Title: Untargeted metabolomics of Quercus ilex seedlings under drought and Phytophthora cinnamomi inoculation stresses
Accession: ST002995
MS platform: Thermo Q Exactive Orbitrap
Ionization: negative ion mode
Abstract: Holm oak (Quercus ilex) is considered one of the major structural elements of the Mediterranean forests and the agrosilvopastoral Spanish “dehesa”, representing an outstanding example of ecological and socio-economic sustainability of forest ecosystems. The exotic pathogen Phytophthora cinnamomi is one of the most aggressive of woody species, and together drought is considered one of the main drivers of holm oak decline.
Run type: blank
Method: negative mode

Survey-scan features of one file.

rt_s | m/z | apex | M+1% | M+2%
713 | 721.5708 | 1.1e6 | 42 | -
713 | 653.5836 | 1.0e6 | 46 | -
713 | 739.5293 | 8.0e5 | 53 | -
713 | 405.8833 | 1.9e5 | - | -
713 | 803.8248 | 2.2e5 | - | -
713 | 503.8731 | 1.8e5 | - | -
714 | 112.9822 | 2.0e6 | - | -
714 | 96.9722 | 1.8e5 | - | -
714 | 337.2052 | 1.6e6 | 19 | -
714 | 509.8792 | 1.9e5 | - | -
714 | 577.8668 | 1.6e5 | - | -
714 | 100.9369 | 1.6e5 | - | -
715 | 78.9590 | 2.5e6 | - | -
715 | 113.5558 | 7.9e5 | - | -
715 | 112.4194 | 7.6e5 | - | -
715 | 405.1924 | 2.4e5 | - | -
715 | 606.8487 | 2.4e5 | - | -
715 | 112.9818 | 1.9e6 | - | -
715 | 233.1546 | 1.6e5 | - | -
715 | 383.3529 | 6.1e5 | - | -
716 | 690.8785 | 1.8e5 | - | -
716 | 984.7877 | 1.6e5 | - | -
716 | 468.8966 | 3.7e5 | - | -
717 | 408.3032 | 5.0e5 | - | -
717 | 431.1920 | 1.8e5 | - | -
717 | 180.0594 | 1.7e5 | - | -
717 | 248.9468 | 2.0e5 | - | -
717 | 857.8385 | 1.6e5 | - | -
717 | 764.8474 | 1.6e5 | - | -
718 | 112.9822 | 2.1e6 | - | -
718 | 112.9815 | 2.0e6 | - | -
718 | 715.8170 | 2.0e5 | - | -
718 | 713.8410 | 1.6e5 | - | -
718 | 650.8678 | 2.5e6 | - | -
718 | 559.3464 | 1.3e6 | 37 | -
718 | 712.8089 | 1.7e5 | - | -
718 | 619.8822 | 1.6e5 | - | -
719 | 450.8984 | 1.7e5 | - | -
719 | 316.9284 | 1.6e5 | - | -
719 | 572.8510 | 1.7e5 | - | -
719 | 715.8465 | 1.5e5 | - | -
719 | 78.9590 | 2.4e6 | - | -
719 | 113.0243 | 5.2e5 | - | -
719 | 367.2308 | 4.8e5 | - | -
719 | 338.8932 | 2.8e5 | - | -
719 | 545.2790 | 2.2e5 | - | -
720 | 681.8523 | 1.7e5 | - | -
720 | 113.0258 | 1.7e5 | - | -
721 | 232.9146 | 1.8e5 | - | -
721 | 504.8817 | 2.5e5 | - | -
721 | 752.8496 | 2.2e5 | - | -
721 | 696.8602 | 2.0e5 | - | -
722 | 113.5555 | 6.3e5 | - | -
722 | 112.4182 | 6.7e5 | - | -
722 | 766.8223 | 2.5e5 | - | -
722 | 755.8569 | 2.5e5 | - | -
723 | 112.9815 | 2.0e6 | - | -
723 | 112.9822 | 2.0e6 | - | -
723 | 792.8595 | 7.7e5 | - | -
723 | 674.8353 | 1.6e5 | - | -
723 | 180.9647 | 1.6e5 | - | -
723 | 432.9257 | 1.6e5 | - | -
724 | 78.9590 | 2.6e6 | - | -
724 | 706.8209 | 1.8e5 | - | -
724 | 144.9233 | 2.3e6 | - | -
724 | 466.8721 | 1.9e5 | - | -
724 | 871.8112 | 1.6e5 | - | -
725 | 590.9018 | 2.4e5 | - | -
725 | 113.5564 | 1.1e6 | - | -
725 | 112.4190 | 1.0e6 | - | -
725 | 157.0117 | 1.8e5 | - | -
725 | 1012.7354 | 1.6e5 | - | -
725 | 174.9635 | 1.6e5 | - | -
726 | 113.5551 | 8.2e5 | - | -
726 | 112.9458 | 2.7e5 | - | -
726 | 113.0243 | 4.8e5 | - | -
726 | 96.9728 | 2.0e5 | - | -
727 | 174.9637 | 1.8e5 | - | -
727 | 636.8645 | 2.0e5 | - | -
727 | 205.0336 | 1.6e5 | - | -
727 | 112.4197 | 8.4e5 | - | -
727 | 888.7929 | 3.5e5 | - | -
727 | 837.8191 | 2.0e5 | - | -
727 | 521.8620 | 2.0e5 | - | -
727 | 112.9718 | 3.0e5 | - | -
727 | 983.8136 | 2.9e5 | 49 | -
727 | 100.9369 | 1.8e5 | - | -
728 | 638.8339 | 1.9e5 | - | -
728 | 704.8517 | 1.8e5 | - | -
728 | 670.8586 | 2.1e5 | - | -
728 | 789.8507 | 2.1e5 | - | -
729 | 112.9815 | 2.1e6 | - | -
729 | 142.9288 | 1.6e5 | - | -
729 | 131.9442 | 1.6e6 | - | -
729 | 112.9822 | 2.0e6 | - | -
729 | 800.8164 | 2.6e5 | - | -
730 | 473.3997 | 2.7e6 | 36 | 7
730 | 587.3927 | 9.7e5 | 43 | -
730 | 113.5571 | 6.6e5 | - | -
730 | 509.3764 | 2.8e5 | - | -
730 | 357.9220 | 1.7e5 | - | -
730 | 91.0036 | 2.3e6 | - | -
730 | 112.4184 | 8.9e5 | - | -
730 | 646.8554 | 2.5e5 | - | -
731 | 112.9456 | 2.9e5 | - | -
731 | 701.8439 | 3.2e5 | - | -
731 | 101.9337 | 2.9e6 | - | -
732 | 78.9590 | 2.7e6 | - | -
732 | 636.8643 | 1.9e5 | - | -
732 | 951.8348 | 3.4e5 | 60 | -
732 | 848.8150 | 3.4e5 | - | -
733 | 112.4199 | 9.1e5 | - | -
733 | 857.8392 | 1.7e5 | - | -
733 | 382.9251 | 2.0e5 | - | -
733 | 596.8539 | 1.9e5 | - | -
733 | 1019.8209 | 1.8e5 | - | -
733 | 112.9814 | 2.3e6 | - | -
733 | 834.8101 | 2.4e5 | - | -
733 | 248.9468 | 2.2e5 | - | -
733 | 534.8581 | 2.0e5 | - | -
733 | 96.9664 | 1.7e5 | - | -
733 | 377.1814 | 1.7e5 | - | -
733 | 174.9082 | 1.6e5 | - | -
733 | 448.8599 | 1.5e5 | - | -
734 | 730.8368 | 2.6e5 | - | -
734 | 325.9061 | 2.1e5 | - | -
734 | 305.0488 | 1.7e5 | - | -
734 | 823.8451 | 1.5e5 | - | -
735 | 112.4185 | 7.4e5 | - | -
735 | 749.8116 | 2.0e5 | - | -
735 | 724.8140 | 1.7e5 | - | -
735 | 652.8714 | 1.7e5 | - | -
735 | 101.9336 | 2.8e6 | - | -
735 | 572.8512 | 1.7e5 | - | -
735 | 167.0349 | 1.7e5 | - | -
736 | 113.0244 | 5.3e5 | - | -
736 | 83.9307 | 1.7e5 | - | -
736 | 405.3041 | 1.6e5 | - | -
736 | 113.5557 | 1.0e6 | - | -
736 | 561.4522 | 2.0e5 | - | -
736 | 112.9996 | 1.8e5 | - | -
736 | 1012.7356 | 1.8e5 | - | -
736 | 407.1871 | 1.6e5 | - | -
736 | 956.7804 | 2.7e5 | - | -
736 | 382.2347 | 1.9e5 | - | -
736 | 100.9368 | 1.6e5 | - | -
736 | 509.8791 | 1.6e5 | - | -
737 | 725.8750 | 2.6e5 | - | -
737 | 357.9218 | 1.7e5 | - | -
737 | 715.8461 | 1.6e5 | - | -
737 | 411.3839 | 1.7e5 | - | -
737 | 327.0307 | 1.6e5 | - | -
738 | 381.2313 | 8.1e5 | - | -
738 | 950.7641 | 4.2e5 | - | -
738 | 698.8349 | 2.9e5 | - | -
738 | 684.7819 | 1.6e5 | - | -
738 | 112.9817 | 2.3e6 | - | -
738 | 436.8939 | 3.5e5 | - | -
738 | 138.0195 | 1.9e5 | - | -
739 | 78.9589 | 2.9e6 | - | -
739 | 916.8005 | 2.1e5 | - | -
739 | 113.5564 | 8.4e5 | - | -
739 | 115.9569 | 1.8e5 | - | -
740 | 857.8380 | 1.6e5 | - | -
740 | 786.8427 | 1.1e6 | 19 | -
740 | 823.8447 | 1.6e5 | - | -
740 | 91.0036 | 2.2e6 | - | -
740 | 417.2104 | 3.7e5 | - | -
740 | 1018.7521 | 2.5e5 | - | -
740 | 738.8454 | 1.9e5 | - | -
740 | 113.0257 | 1.8e5 | - | -
740 | 113.0116 | 1.5e5 | - | -
740 | 182.9771 | 3.1e5 | - | -
740 | 112.9719 | 3.0e5 | - | -
740 | 684.8614 | 2.2e5 | - | -
740 | 562.8605 | 1.8e5 | - | -
741 | 248.9467 | 2.3e5 | - | -
741 | 425.9101 | 2.2e5 | - | -
741 | 712.8086 | 2.1e5 | - | -
741 | 540.8540 | 1.8e5 | - | -
741 | 706.8212 | 1.7e5 | - | -
741 | 480.8694 | 3.1e5 | - | -
741 | 674.8349 | 1.7e5 | - | -
742 | 391.9045 | 3.5e5 | - | -
742 | 503.8732 | 2.8e5 | - | -
742 | 246.9599 | 2.6e5 | - | -
742 | 240.9286 | 2.1e5 | - | -
742 | 571.8589 | 1.8e5 | - | -
743 | 113.5566 | 9.9e5 | - | -
743 | 112.9457 | 3.1e5 | - | -
743 | 380.9228 | 2.6e5 | - | -
743 | 608.8423 | 1.6e5 | - | -
744 | 734.8284 | 1.9e5 | - | -
744 | 100.9259 | 1.9e5 | - | -
744 | 431.1919 | 1.8e5 | - | -
744 | 503.8478 | 1.6e5 | - | -
744 | 469.8793 | 1.8e5 | - | -
744 | 113.0115 | 1.7e5 | - | -
744 | 180.9647 | 1.6e5 | - | -
745 | 855.8330 | 1.9e5 | - | -
